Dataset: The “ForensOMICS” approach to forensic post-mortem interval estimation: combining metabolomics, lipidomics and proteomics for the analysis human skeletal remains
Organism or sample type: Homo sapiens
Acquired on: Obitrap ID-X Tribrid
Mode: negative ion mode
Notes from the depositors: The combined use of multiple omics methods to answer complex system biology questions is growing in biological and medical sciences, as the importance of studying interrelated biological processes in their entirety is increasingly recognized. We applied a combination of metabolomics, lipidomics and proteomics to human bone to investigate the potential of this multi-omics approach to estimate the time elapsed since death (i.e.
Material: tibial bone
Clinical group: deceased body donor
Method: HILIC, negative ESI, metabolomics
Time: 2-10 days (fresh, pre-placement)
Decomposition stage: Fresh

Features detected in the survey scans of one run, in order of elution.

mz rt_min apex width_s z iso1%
384.873 3.40 6.4e4 13 - -
617.182 3.40 6.0e4 7 1 35
411.268 3.40 5.7e4 6 - -
715.453 3.40 5.2e4 8 - -
469.127 3.40 5.0e4 10 - -
697.443 3.40 3.9e4 8 - -
756.491 3.40 3.1e4 8 - -
768.488 3.40 3.0e4 8 - -
1123.670 3.40 3.0e4 6 - -
396.846 3.40 2.9e4 16 - -
519.352 3.41 6.4e4 5 - -
721.485 3.41 6.1e4 6 - -
698.447 3.41 5.3e4 6 - -
753.156 3.41 4.5e4 7 - -
619.386 3.41 4.4e4 8 1 42
534.282 3.41 3.9e4 6 - -
735.502 3.41 3.8e4 9 - -
806.623 3.41 3.6e4 9 - -
879.579 3.41 3.3e4 18 - -
1036.693 3.41 3.2e4 10 - -
939.525 3.41 3.1e4 5 - -
682.455 3.41 3.0e4 7 - -
746.503 3.42 1.5e5 7 1 42
719.483 3.42 1.5e5 6 - -
520.908 3.42 1.5e5 148 - -
685.487 3.42 1.5e5 6 1 46
569.334 3.42 1.4e5 9 - -
544.374 3.42 1.2e5 6 - -
725.480 3.42 1.2e5 7 - -
675.387 3.42 1.1e5 12 - -
499.354 3.42 1.0e5 5 1 37
517.388 3.42 9.6e4 7 1 44
433.294 3.42 9.5e4 13 1 32
772.483 3.42 9.4e4 10 - -
675.458 3.42 8.8e4 7 1 41
683.420 3.42 8.1e4 11 1 52
744.488 3.42 7.8e4 8 1 43
531.344 3.42 7.7e4 7 1 33
742.472 3.42 7.7e4 8 1 44
558.362 3.42 7.5e4 8 - -
526.865 3.42 7.4e4 13 - -
781.506 3.42 7.3e4 11 - -
763.573 3.42 7.2e4 11 - -
716.457 3.42 6.5e4 8 - -
718.472 3.42 6.5e4 9 - -
642.376 3.42 6.4e4 11 - -
561.299 3.42 6.4e4 7 1 37
422.111 3.42 6.2e4 8 - -
685.169 3.42 6.1e4 6 1 29
633.340 3.42 5.7e4 16 - -
583.213 3.42 4.6e4 10 1 45
691.447 3.42 4.2e4 6 - -
505.355 3.42 3.9e4 4 - -
358.150 3.42 3.8e4 7 - -
644.380 3.42 3.8e4 11 - -
362.939 3.42 3.7e4 8 - -
734.491 3.42 3.6e4 8 - -
753.543 3.42 3.5e4 6 - -
752.494 3.42 3.5e4 7 - -
419.237 3.42 3.5e4 6 - -
404.290 3.42 3.4e4 10 - -
750.478 3.42 3.3e4 13 - -
586.358 3.42 3.2e4 6 - -
798.500 3.42 3.1e4 9 - -
727.497 3.43 1.3e5 10 - -
593.365 3.43 1.3e5 9 - -
702.479 3.43 1.2e5 8 - -
390.890 3.43 9.9e4 33 - -
458.878 3.43 8.6e4 15 - -
839.622 3.43 6.7e4 8 1 58
717.468 3.43 6.4e4 10 - -
707.471 3.43 6.0e4 9 1 60
415.232 3.43 5.7e4 4 - -
364.278 3.43 4.2e4 6 - -
650.367 3.43 4.0e4 10 1 57
912.603 3.43 3.3e4 8 - -
477.156 3.43 2.9e4 22 - -
849.606 3.44 6.5e4 13 1 50
389.300 3.45 4.9e4 5 - -
427.352 3.45 3.3e4 5 - -
541.336 3.46 1.3e5 6 - -
594.368 3.46 5.7e4 5 - -
752.530 3.46 3.9e4 5 - -
845.609 3.47 3.7e4 17 - -
825.479 3.48 5.9e4 5 1 42
558.326 3.48 2.9e4 9 - -
834.615 3.49 3.7e4 19 - -
495.331 3.49 3.0e4 9 1 44
681.492 3.50 7.6e4 8 1 39
387.095 3.50 6.1e4 6 1 40
542.341 3.50 5.4e4 6 - -
613.429 3.50 4.6e4 8 - -
403.262 3.51 1.6e5 6 1 35
875.621 3.52 5.4e4 17 - -
833.611 3.53 6.6e4 27 - -
831.596 3.54 3.7e4 15 - -
524.370 3.55 8.4e4 6 - -
876.625 3.55 3.3e4 20 - -
639.445 3.56 3.0e4 11 - -
541.372 3.57 1.2e5 7 - -
444.222 3.58 8.9e4 5 1 40
466.243 3.58 6.7e4 6 1 39
655.351 3.58 4.2e4 9 1 64
451.341 3.58 3.2e4 6 - -
495.219 3.59 1.0e5 6 1 35
763.461 3.59 5.7e4 3 1 62
471.258 3.59 3.3e4 5 - -
596.487 3.60 4.2e4 9 1 38
791.565 3.61 8.4e4 17 1 57
859.626 3.61 6.2e4 11 1 50
463.377 3.61 4.2e4 6 - -
749.553 3.62 4.3e4 11 - -
613.477 3.62 3.2e4 6 - -
793.579 3.63 8.7e4 15 1 68
374.905 3.63 5.1e4 73 - -
818.550 3.63 3.4e4 6 - -
747.538 3.65 4.4e4 12 1 55
554.394 3.67 5.3e4 5 1 34
615.446 3.67 3.3e4 10 1 50
915.593 3.68 1.3e5 7 1 58
817.580 3.68 1.2e5 15 - -
978.590 3.69 1.2e5 6 1 64
819.595 3.69 1.2e5 13 1 50
1075.578 3.69 2.9e4 5 1 86
709.486 3.70 6.3e4 16 - -
523.362 3.70 5.2e4 7 - -
880.192 3.70 4.0e4 5 - -
818.584 3.71 5.9e4 12 - -
881.191 3.71 4.2e4 6 1 57
461.361 3.72 1.0e5 6 1 35
667.476 3.72 5.9e4 13 - -
821.610 3.72 5.2e4 31 - -
879.191 3.72 4.4e4 6 - -
851.621 3.72 3.4e4 31 - -
980.597 3.72 3.0e4 7 - -
955.189 3.73 5.3e4 6 1 77
684.468 3.75 3.4e4 13 - -
588.836 3.76 5.6e4 77 - -
822.613 3.76 3.9e4 14 - -
608.427 3.77 3.0e4 7 - -
577.445 3.78 3.5e4 6 1 50
802.588 3.78 3.2e4 19 1 41
710.484 3.79 6.8e4 13 - -
730.327 3.79 5.9e4 36 1 65
683.463 3.79 4.4e4 12 - -
847.627 3.79 3.4e4 14 1 66
624.865 3.82 3.0e4 27 - -
505.330 3.83 1.5e5 6 - -
801.585 3.84 5.5e4 19 - -
1041.739 3.84 3.7e4 10 - -
879.653 3.84 3.6e4 16 1 38
459.325 3.85 5.4e4 5 1 36
1026.750 3.85 3.0e4 10 - -
506.333 3.86 6.3e4 6 - -
423.325 3.86 4.5e4 5 - -
539.357 3.86 4.3e4 12 - -
1025.745 3.87 5.6e4 8 - -
807.468 3.87 3.3e4 14 - -
753.549 3.88 6.0e4 18 - -
669.492 3.90 4.5e4 8 1 38
566.245 3.91 1.2e5 6 - -
708.467 3.91 5.7e4 13 - -
805.453 3.91 3.4e4 15 1 74
841.601 3.91 3.4e4 18 1 41
681.448 3.91 3.0e4 13 - -
452.268 3.92 1.1e5 6 1 29
442.240 3.92 1.0e5 5 1 19
568.243 3.93 9.4e4 6 1 30
665.460 3.93 3.9e4 14 1 47
383.351 3.93 3.8e4 10 1 28
867.617 3.93 3.7e4 21 - -
567.248 3.95 4.1e4 6 - -
573.414 3.95 3.0e4 6 - -
857.596 3.96 3.7e4 10 - -
835.625 3.96 3.6e4 23 - -
712.500 3.99 3.5e4 10 - -
696.511 3.99 3.4e4 11 - -
1167.696 4.05 7.0e4 6 1 71
423.309 4.06 9.3e4 5 1 34
495.302 4.08 6.9e4 6 1 49
691.476 4.08 1.0e5 20 1 47
883.610 4.09 4.1e4 18 1 59
522.320 4.09 3.7e4 7 - -
861.641 4.09 3.0e4 20 - -
794.506 4.10 5.9e4 6 1 44
767.564 4.10 3.4e4 18 1 51
469.911 4.10 2.9e4 91 - -
556.878 4.12 3.3e4 68 - -
749.553 4.14 3.9e4 28 - -
715.534 4.15 5.3e4 9 - -
675.481 4.16 5.9e4 10 - -
477.357 4.16 4.9e4 6 - -
540.353 4.16 3.3e4 7 - -
516.836 4.16 3.0e4 16 - -
506.334 4.18 5.1e4 16 - -
523.362 4.19 5.2e4 5 1 30
676.485 4.20 3.2e4 10 - -
716.537 4.20 3.0e4 4 - -
795.163 4.23 1.3e5 6 1 61
793.165 4.23 1.3e5 6 - -
